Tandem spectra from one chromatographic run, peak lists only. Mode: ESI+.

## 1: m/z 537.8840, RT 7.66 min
BEGIN PEAKS
#1 313.208=12
#2 319.194=38
#3 320.197=11
#4 337.204=41
#5 339.222=20
#6 343.192=10
#7 478.328=100
#8 479.337=25
#9 480.332=13
#10 506.361=17
END PEAKS

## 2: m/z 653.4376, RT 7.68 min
BEGIN PEAKS
#1 184.072=100
#2 337.206=18
#3 395.222=17
#4 423.278=17
#5 506.366=30
END PEAKS

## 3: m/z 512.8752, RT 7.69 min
BEGIN PEAKS
#1 319.194=58
#2 320.198=12
#3 321.206=9
#4 337.204=58
#5 338.206=13
#6 339.222=20
#7 398.763=15
#8 478.327=100
#9 479.335=48
#10 502.330=10
END PEAKS

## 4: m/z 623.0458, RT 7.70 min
BEGIN PEAKS
#1 331.951=9
#2 393.970=17
#3 413.978=15
#4 415.970=6
#5 455.990=16
#6 475.994=16
#7 477.990=38
#8 540.006=100
#9 541.008=13
#10 558.016=25
END PEAKS

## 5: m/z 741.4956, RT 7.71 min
BEGIN PEAKS
#1 184.073=100
#2 185.076=9
#3 257.174=10
#4 313.270=12
#5 427.274=8
#6 599.506=30
#7 600.508=11
#8 603.531=15
#9 604.531=8
#10 739.415=7
END PEAKS

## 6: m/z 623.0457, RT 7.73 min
BEGIN PEAKS
#1 393.971=16
#2 413.979=12
#3 415.974=13
#4 455.992=20
#5 475.991=17
#6 477.991=34
#7 478.987=9
#8 540.006=100
#9 541.011=10
#10 558.017=29
END PEAKS

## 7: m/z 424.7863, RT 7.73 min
BEGIN PEAKS
#1 180.956=12
#2 319.194=8
#3 321.208=8
#4 337.202=8
#5 343.195=100
#6 344.195=16
#7 347.188=8
#8 361.206=14
#9 369.212=8
#10 417.321=14
END PEAKS

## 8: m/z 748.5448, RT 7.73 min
BEGIN PEAKS
#1 184.073=100
#2 185.076=19
#3 266.283=8
#4 361.276=9
#5 364.259=10
#6 385.274=35
#7 386.277=12
#8 603.531=10
#9 604.538=11
#10 605.550=11
END PEAKS

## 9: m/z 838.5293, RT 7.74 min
BEGIN PEAKS
#1 184.072=100
#2 575.508=15
#3 576.513=13
#4 597.487=13
#5 776.596=9
#6 780.552=41
#7 781.564=21
#8 782.565=29
#9 835.669=16
#10 836.612=12
END PEAKS

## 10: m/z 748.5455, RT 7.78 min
BEGIN PEAKS
#1 184.073=100
#2 185.075=12
#3 279.267=7
#4 361.270=13
#5 364.261=13
#6 385.272=61
#7 386.277=22
#8 603.532=9
#9 604.544=15
#10 605.552=16
END PEAKS

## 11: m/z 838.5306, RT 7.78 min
BEGIN PEAKS
#1 184.073=100
#2 575.504=12
#3 597.489=9
#4 721.481=16
#5 723.495=10
#6 776.595=16
#7 780.557=35
#8 781.559=12
#9 782.566=11
#10 835.669=14
END PEAKS

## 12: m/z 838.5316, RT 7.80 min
BEGIN PEAKS
#1 86.096=12
#2 184.072=100
#3 575.503=12
#4 721.484=12
#5 776.590=13
#6 777.594=13
#7 780.558=37
#8 781.556=19
#9 782.569=16
#10 836.617=14
END PEAKS

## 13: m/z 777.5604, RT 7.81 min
BEGIN PEAKS
#1 146.982=12
#2 184.073=83
#3 385.271=10
#4 597.478=26
#5 639.568=8
#6 721.480=100
#7 722.487=34
#8 723.497=28
#9 773.614=8
#10 774.561=10
END PEAKS

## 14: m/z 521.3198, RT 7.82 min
BEGIN PEAKS
#1 86.100=33
#2 184.072=100
#3 320.194=37
#4 338.207=25
#5 459.238=26
#6 478.326=87
#7 519.278=28
END PEAKS

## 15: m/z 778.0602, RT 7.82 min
BEGIN PEAKS
#1 86.096=9
#2 184.072=71
#3 478.337=11
#4 502.320=11
#5 597.484=22
#6 598.485=7
#7 721.480=100
#8 722.482=28
#9 723.488=32
#10 774.563=10
END PEAKS

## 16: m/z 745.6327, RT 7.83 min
BEGIN PEAKS
#1 184.073=100
#2 185.075=10
#3 364.262=9
#4 385.272=23
#5 386.279=9
#6 603.536=27
#7 604.541=10
#8 605.556=10
#9 606.554=5
#10 607.511=5
END PEAKS

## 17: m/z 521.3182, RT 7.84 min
BEGIN PEAKS
#1 104.105=22
#2 125.000=20
#3 166.104=19
#4 184.073=100
#5 249.189=20
#6 319.196=96
#7 337.204=62
#8 419.259=28
#9 478.330=78
#10 519.258=38
END PEAKS

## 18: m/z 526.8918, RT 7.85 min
BEGIN PEAKS
#1 319.195=37
#2 321.205=17
#3 337.204=56
#4 338.207=25
#5 339.216=35
#6 340.227=7
#7 355.217=6
#8 398.761=9
#9 478.329=100
#10 479.332=34
END PEAKS

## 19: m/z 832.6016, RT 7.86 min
BEGIN PEAKS
#1 184.072=100
#2 627.535=7
#3 649.520=26
#4 650.523=10
#5 771.489=10
#6 773.510=22
#7 774.512=8
#8 776.594=9
#9 780.546=9
#10 830.565=9
END PEAKS

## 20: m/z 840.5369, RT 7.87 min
BEGIN PEAKS
#1 146.982=15
#2 184.073=100
#3 721.486=18
#4 722.480=15
#5 777.605=17
#6 780.551=76
#7 781.554=53
#8 782.572=50
#9 836.621=16
#10 838.513=15
END PEAKS

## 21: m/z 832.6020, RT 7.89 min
BEGIN PEAKS
#1 146.980=12
#2 184.072=100
#3 575.501=10
#4 647.502=20
#5 648.503=11
#6 649.517=41
#7 650.523=13
#8 773.517=37
#9 774.511=17
#10 830.562=17
END PEAKS

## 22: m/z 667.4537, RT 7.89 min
BEGIN PEAKS
#1 77.040=29
#2 181.081=33
#3 184.074=100
#4 506.353=26
#5 664.438=30
END PEAKS

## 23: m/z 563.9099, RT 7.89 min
BEGIN PEAKS
#1 319.194=31
#2 320.202=9
#3 321.208=15
#4 337.203=51
#5 338.210=8
#6 339.218=13
#7 398.763=17
#8 399.265=17
#9 478.329=100
#10 479.337=24
END PEAKS

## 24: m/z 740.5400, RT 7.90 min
BEGIN PEAKS
#1 184.072=100
#2 186.083=11
#3 313.277=13
#4 373.215=7
#5 437.190=7
#6 599.505=46
#7 600.509=17
#8 601.521=8
#9 603.533=26
#10 737.983=9
END PEAKS

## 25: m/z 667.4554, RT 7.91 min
BEGIN PEAKS
#1 89.060=28
#2 184.073=100
#3 185.078=23
END PEAKS

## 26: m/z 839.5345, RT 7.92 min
BEGIN PEAKS
#1 184.072=100
#2 185.077=11
#3 575.500=10
#4 597.482=10
#5 721.476=12
#6 776.607=11
#7 780.549=52
#8 781.564=20
#9 782.575=20
#10 836.615=20
END PEAKS

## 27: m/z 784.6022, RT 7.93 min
BEGIN PEAKS
#1 146.981=10
#2 184.073=100
#3 185.076=7
#4 597.488=5
#5 598.491=4
#6 599.501=5
#7 723.498=5
#8 780.552=7
#9 781.557=6
#10 782.567=11
END PEAKS

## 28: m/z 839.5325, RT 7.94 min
BEGIN PEAKS
#1 184.073=100
#2 721.476=17
#3 776.592=24
#4 777.601=16
#5 780.551=58
#6 781.554=30
#7 782.568=25
#8 836.613=21
#9 836.664=13
#10 837.629=13
END PEAKS

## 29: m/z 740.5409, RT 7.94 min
BEGIN PEAKS
#1 89.058=4
#2 177.111=6
#3 184.073=100
#4 185.074=6
#5 230.875=5
#6 313.271=5
#7 314.276=8
#8 599.502=29
#9 600.522=7
#10 603.534=33
END PEAKS

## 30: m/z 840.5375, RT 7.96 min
BEGIN PEAKS
#1 184.073=100
#2 578.515=7
#3 597.483=6
#4 721.477=9
#5 722.477=9
#6 780.552=46
#7 781.560=13
#8 782.565=23
#9 783.568=10
#10 836.633=7
END PEAKS

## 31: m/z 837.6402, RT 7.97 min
BEGIN PEAKS
#1 184.073=100
#2 575.504=7
#3 721.484=6
#4 776.598=7
#5 780.552=24
#6 781.553=10
#7 782.570=10
#8 834.589=7
#9 835.606=9
#10 835.675=12
END PEAKS

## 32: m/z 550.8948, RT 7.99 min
BEGIN PEAKS
#1 319.194=18
#2 321.208=13
#3 331.217=5
#4 337.209=34
#5 339.216=19
#6 398.758=8
#7 399.767=13
#8 478.280=5
#9 478.325=100
#10 479.331=20
END PEAKS

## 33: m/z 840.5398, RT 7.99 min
BEGIN PEAKS
#1 146.981=13
#2 184.073=100
#3 185.075=7
#4 721.474=10
#5 722.485=7
#6 780.553=19
#7 781.558=14
#8 782.572=12
#9 783.570=12
#10 837.624=11
END PEAKS

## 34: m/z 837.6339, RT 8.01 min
BEGIN PEAKS
#1 184.073=100
#2 650.516=7
#3 721.473=7
#4 776.592=12
#5 780.552=23
#6 781.558=10
#7 782.574=13
#8 833.582=10
#9 834.585=7
#10 835.669=13
END PEAKS

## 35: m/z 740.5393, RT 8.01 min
BEGIN PEAKS
#1 86.098=11
#2 109.101=6
#3 184.072=100
#4 185.073=7
#5 313.275=11
#6 543.492=6
#7 599.512=16
#8 600.498=6
#9 603.534=31
#10 604.540=9
END PEAKS

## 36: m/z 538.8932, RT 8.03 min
BEGIN PEAKS
#1 319.193=32
#2 320.196=11
#3 321.210=20
#4 337.204=52
#5 338.208=8
#6 339.220=21
#7 398.763=10
#8 399.772=8
#9 478.330=100
#10 479.332=31
END PEAKS

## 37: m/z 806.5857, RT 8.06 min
BEGIN PEAKS
#1 146.981=3
#2 184.073=100
#3 185.075=4
#4 623.503=3
#5 747.495=3
END PEAKS

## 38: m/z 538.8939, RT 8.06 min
BEGIN PEAKS
#1 319.193=30
#2 321.209=20
#3 337.204=45
#4 339.220=31
#5 398.761=15
#6 478.328=83
#7 479.334=29
#8 535.322=16
#9 536.330=100
#10 537.330=22
END PEAKS

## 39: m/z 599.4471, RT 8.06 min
BEGIN PEAKS
#1 94.071=4
#2 267.124=4
#3 299.144=6
#4 319.195=99
#5 320.199=16
#6 337.206=100
#7 338.208=19
#8 339.203=6
#9 355.212=7
#10 504.347=5
END PEAKS

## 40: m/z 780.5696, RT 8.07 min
BEGIN PEAKS
#1 86.096=7
#2 146.981=24
#3 184.073=100
#4 575.506=5
#5 597.485=16
#6 598.489=6
#7 599.500=9
#8 721.479=13
#9 722.480=6
#10 723.491=9
END PEAKS

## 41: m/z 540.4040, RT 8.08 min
BEGIN PEAKS
#1 184.073=11
#2 319.192=24
#3 321.208=12
#4 337.205=20
#5 338.209=8
#6 339.222=27
#7 478.327=76
#8 479.332=16
#9 537.331=100
#10 538.334=19
END PEAKS

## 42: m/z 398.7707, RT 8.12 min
BEGIN PEAKS
#1 163.015=24
#2 184.072=14
#3 295.193=16
#4 313.203=17
#5 319.194=75
#6 321.208=23
#7 337.205=100
#8 338.207=12
#9 339.218=44
#10 357.227=18
END PEAKS

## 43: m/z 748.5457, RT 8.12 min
BEGIN PEAKS
#1 184.072=100
#2 361.273=17
#3 364.266=11
#4 385.272=84
#5 386.280=19
#6 603.538=8
#7 604.537=16
#8 605.549=17
#9 607.511=9
#10 666.483=11
END PEAKS

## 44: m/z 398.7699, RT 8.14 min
BEGIN PEAKS
#1 86.096=21
#2 163.013=12
#3 184.074=23
#4 313.205=12
#5 319.193=68
#6 320.199=14
#7 321.208=31
#8 337.205=100
#9 339.221=35
#10 355.212=10
END PEAKS

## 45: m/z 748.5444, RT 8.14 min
BEGIN PEAKS
#1 184.072=88
#2 361.273=23
#3 364.257=11
#4 385.272=100
#5 386.277=19
#6 570.528=10
#7 604.536=10
#8 605.547=12
#9 666.492=13
#10 694.512=11
END PEAKS

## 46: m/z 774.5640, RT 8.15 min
BEGIN PEAKS
#1 146.981=18
#2 184.072=100
#3 185.076=7
#4 385.276=26
#5 386.278=7
#6 502.335=7
#7 575.496=10
#8 597.491=17
#9 599.495=7
#10 721.482=32
END PEAKS

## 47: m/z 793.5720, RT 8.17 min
BEGIN PEAKS
#1 86.095=3
#2 146.982=3
#3 184.073=100
#4 185.076=11
#5 542.491=3
#6 666.477=6
#7 667.491=4
#8 725.555=10
#9 726.568=5
#10 758.572=3
END PEAKS

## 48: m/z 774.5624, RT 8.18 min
BEGIN PEAKS
#1 146.982=8
#2 184.072=100
#3 185.076=11
#4 385.274=20
#5 386.276=6
#6 390.280=6
#7 502.335=5
#8 575.511=6
#9 597.482=10
#10 721.479=15
END PEAKS

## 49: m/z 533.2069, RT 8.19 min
BEGIN PEAKS
#1 133.100=3
#2 160.089=3
#3 161.095=34
#4 162.091=3
#5 175.111=23
#6 231.174=100
#7 232.178=17
#8 382.183=49
#9 383.188=15
#10 384.186=6
END PEAKS

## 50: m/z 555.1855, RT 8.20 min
BEGIN PEAKS
#1 404.165=100
#2 405.167=25
#3 406.164=5
END PEAKS

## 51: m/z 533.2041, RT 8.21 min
BEGIN PEAKS
#1 147.117=3
#2 161.095=56
#3 162.098=8
#4 175.112=30
#5 176.115=3
#6 231.174=100
#7 232.177=18
#8 382.183=54
#9 383.186=13
#10 384.185=7
END PEAKS

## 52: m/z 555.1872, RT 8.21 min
BEGIN PEAKS
#1 404.165=100
#2 405.168=20
#3 406.164=7
#4 407.165=2
END PEAKS

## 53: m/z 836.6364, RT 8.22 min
BEGIN PEAKS
#1 146.981=6
#2 184.072=100
#3 185.077=6
#4 649.516=6
#5 773.521=8
#6 774.522=5
#7 780.544=10
#8 832.579=9
#9 833.586=17
#10 834.594=7
END PEAKS

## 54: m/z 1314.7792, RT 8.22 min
BEGIN PEAKS
#1 704.580=6
#2 725.556=16
#3 726.562=8
#4 780.551=90
#5 781.564=36
#6 782.567=100
#7 783.566=42
#8 784.573=14
#9 785.587=8
#10 788.565=5
END PEAKS

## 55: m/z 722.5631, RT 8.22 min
BEGIN PEAKS
#1 133.084=3
#2 184.072=5
#3 542.491=10
#4 543.498=6
#5 666.482=100
#6 667.486=16
#7 668.495=6
#8 693.026=3
#9 720.477=3
#10 720.574=3
END PEAKS

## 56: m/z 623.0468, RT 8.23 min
BEGIN PEAKS
#1 331.951=12
#2 393.971=15
#3 413.977=15
#4 455.990=15
#5 457.987=9
#6 475.991=17
#7 477.988=37
#8 540.006=100
#9 541.008=14
#10 558.015=27
END PEAKS

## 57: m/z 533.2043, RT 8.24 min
BEGIN PEAKS
#1 133.100=7
#2 136.022=6
#3 161.096=46
#4 164.015=5
#5 175.110=21
#6 184.072=5
#7 231.175=100
#8 232.177=20
#9 382.184=49
#10 383.183=16
END PEAKS

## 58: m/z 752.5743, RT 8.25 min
BEGIN PEAKS
#1 184.073=100
#2 361.274=39
#3 362.278=10
#4 385.272=11
#5 386.278=12
#6 392.292=11
#7 666.486=8
#8 694.518=10
#9 725.559=16
#10 726.564=8
END PEAKS

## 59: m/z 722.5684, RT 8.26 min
BEGIN PEAKS
#1 86.094=3
#2 89.059=4
#3 184.073=6
#4 282.845=3
#5 337.271=3
#6 542.489=14
#7 543.488=3
#8 666.484=100
#9 667.487=33
#10 693.021=3
END PEAKS

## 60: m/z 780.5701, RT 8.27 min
BEGIN PEAKS
#1 146.981=17
#2 184.073=100
#3 575.502=4
#4 577.520=4
#5 597.487=8
#6 598.491=4
#7 599.501=7
#8 721.480=9
#9 722.480=5
#10 723.492=7
END PEAKS

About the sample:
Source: Homo sapiens
Mass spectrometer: maXis
Study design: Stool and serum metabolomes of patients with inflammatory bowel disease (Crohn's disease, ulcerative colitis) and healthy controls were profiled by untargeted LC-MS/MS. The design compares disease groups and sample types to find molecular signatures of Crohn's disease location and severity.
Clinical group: inflammatory bowel disease
Material: blood serum
Project: IBD 200 Human Fecal and Serum Samples 020520
Tags: human, fecal, IBD
